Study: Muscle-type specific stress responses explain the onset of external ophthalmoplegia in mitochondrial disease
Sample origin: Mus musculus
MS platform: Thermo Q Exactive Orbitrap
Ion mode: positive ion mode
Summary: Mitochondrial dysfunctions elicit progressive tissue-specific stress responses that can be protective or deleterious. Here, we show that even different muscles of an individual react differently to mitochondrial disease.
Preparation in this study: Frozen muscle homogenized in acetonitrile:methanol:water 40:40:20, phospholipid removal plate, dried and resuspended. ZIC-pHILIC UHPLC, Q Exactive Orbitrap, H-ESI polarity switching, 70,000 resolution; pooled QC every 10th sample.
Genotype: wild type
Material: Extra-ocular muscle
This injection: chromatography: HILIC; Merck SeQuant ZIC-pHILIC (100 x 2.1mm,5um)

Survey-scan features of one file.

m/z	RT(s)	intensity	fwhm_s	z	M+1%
356.183	170	1.5e6	8	-	-
191.091	170	1.4e6	7	-	-
226.128	170	1.4e6	13	-	-
127.075	170	1.3e6	8	-	-
174.113	170	1.2e6	34	-	-
290.232	170	1.2e6	7	-	-
59.049	170	1.2e6	5	-	-
203.139	170	1.1e6	6	-	-
207.123	170	1.0e6	6	-	-
240.180	170	9.5e5	8	-	-
224.149	170	9.4e5	7	-	-
297.154	170	9.4e5	6	-	-
208.064	170	8.4e5	5	-	-
184.133	170	7.8e5	23	-	-
182.118	170	7.5e5	17	-	-
215.091	170	7.4e5	7	-	-
123.080	170	6.8e5	8	-	-
164.107	170	6.8e5	27	-	-
168.138	170	4.4e5	22	-	-
304.212	170	4.2e5	7	-	-
288.217	170	4.2e5	6	-	-
306.181	170	4.0e5	8	-	-
294.154	170	3.9e5	13	-	-
154.086	170	3.9e5	22	-	-
97.040	170	3.8e5	81	-	-
70.065	170	3.7e5	29	-	-
208.097	170	3.5e5	12	-	-
145.122	170	3.4e5	12	-	-
138.128	170	3.3e5	16	-	-
170.118	171	2.2e6	7	-	-
155.070	171	1.9e6	5	-	-
164.045	171	1.5e6	6	-	-
74.060	171	1.4e6	5	-	-
164.082	171	1.3e6	15	-	-
206.092	171	1.3e6	6	-	-
152.128	171	1.3e6	8	-	-
548.202	171	1.3e6	6	-	-
238.157	171	1.1e6	12	-	-
168.102	171	1.0e6	26	-	-
215.139	171	9.2e5	5	-	-
156.102	171	9.1e5	16	-	-
152.071	171	8.9e5	5	-	-
116.107	171	7.7e5	28	-	-
129.055	171	6.6e5	10	-	-
145.086	171	6.6e5	3	-	-
238.128	171	5.7e5	8	-	-
280.139	171	5.1e5	12	-	-
185.128	171	4.3e5	17	-	-
143.070	171	4.1e5	21	-	-
247.239	171	3.6e5	7	-	-
164.070	171	3.4e5	9	-	-
183.113	171	3.3e5	7	-	-
180.065	171	2.8e5	15	-	-
176.038	172	1.6e6	14	-	-
129.091	172	1.6e6	20	-	-
125.096	172	6.3e5	36	-	-
378.071	172	3.2e5	14	-	-
126.091	172	2.3e5	20	-	-
124.076	173	9.5e5	24	-	-
144.102	173	7.1e5	26	-	-
139.018	173	2.9e5	34	-	-
311.258	173	2.3e5	8	-	-
100.076	175	2.0e6	26	-	-
93.055	175	5.4e5	20	-	-
58.065	175	5.0e5	26	-	-
148.043	175	4.6e5	16	-	-
174.141	175	4.3e5	6	-	-
172.097	175	4.0e5	28	-	-
189.123	175	3.6e5	19	-	-
163.096	175	3.0e5	7	-	-
149.023	175	2.6e5	10	-	-
158.081	175	2.5e5	29	-	-
232.227	176	8.9e5	48	-	-
111.080	176	5.3e5	14	-	-
150.112	176	4.1e5	35	-	-
130.050	176	2.4e5	14	-	-
175.096	177	5.9e5	26	-	-
136.022	177	4.4e5	111	-	-
128.071	177	3.7e5	21	-	-
174.157	177	3.7e5	12	-	-
97.065	177	2.4e5	10	-	-
224.186	177	2.2e5	13	-	-
153.127	177	2.1e5	13	-	-
141.055	177	1.8e5	9	-	-
148.060	178	5.0e5	22	-	-
71.049	178	2.1e5	20	-	-
160.076	178	2.0e5	16	-	-
219.134	178	2.0e5	14	-	-
90.091	178	1.8e5	33	-	-
322.141	179	8.1e5	19	-	-
336.070	179	4.4e5	17	-	-
110.096	179	3.2e5	19	-	-
336.157	179	3.1e5	9	-	-
106.086	179	2.9e5	28	-	-
229.199	179	2.4e5	13	-	-
75.044	179	2.0e5	15	-	-
144.138	179	1.9e5	17	-	-
343.172	180	1.8e6	17	1	15
132.102	180	9.1e5	51	-	-
144.982	180	6.4e5	35	-	-
